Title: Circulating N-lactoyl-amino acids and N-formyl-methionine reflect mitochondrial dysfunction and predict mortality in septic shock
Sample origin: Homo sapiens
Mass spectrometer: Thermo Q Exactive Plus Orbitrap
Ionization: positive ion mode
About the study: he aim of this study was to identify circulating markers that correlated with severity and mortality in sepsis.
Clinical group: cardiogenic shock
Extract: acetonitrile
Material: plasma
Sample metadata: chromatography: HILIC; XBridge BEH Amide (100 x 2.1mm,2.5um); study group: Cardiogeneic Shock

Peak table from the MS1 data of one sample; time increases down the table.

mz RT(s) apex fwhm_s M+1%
790.539 91 3.7e5 6 -
752.559 91 2.7e5 10 -
87.286 92 1.2e6 8 -
754.539 92 1.0e6 8 46
125.000 92 8.5e5 14 -
87.510 92 8.0e5 6 -
298.144 92 5.6e5 7 -
86.948 92 4.6e5 8 -
184.068 92 3.5e5 15 -
724.527 92 2.9e5 7 -
71.072 92 1.7e5 20 -
90.400 92 1.4e5 9 -
341.128 94 1.1e6 5 -
137.071 94 8.4e5 13 -
318.052 94 7.6e5 5 -
130.065 94 6.0e5 12 -
198.021 94 5.6e5 6 -
84.730 94 4.2e5 5 -
84.060 94 3.8e5 6 -
189.639 94 3.2e5 6 -
354.056 94 2.2e5 6 -
74.016 94 2.2e5 5 -
85.841 94 1.3e5 7 -
716.523 95 8.2e5 6 49
193.144 95 7.2e5 5 -
742.536 95 5.6e5 7 61
718.571 95 5.3e5 6 52
718.537 95 5.2e5 6 -
302.175 95 5.0e5 7 -
135.102 95 4.2e5 13 -
816.621 95 4.1e5 8 36
720.553 95 3.9e5 5 -
195.088 95 3.3e5 5 -
134.060 95 2.3e5 7 -
87.622 95 1.4e5 8 -
548.229 96 6.7e5 5 -
475.220 96 5.4e5 5 -
159.102 96 5.1e5 8 -
720.587 96 2.8e5 7 -
90.091 96 1.6e5 85 -
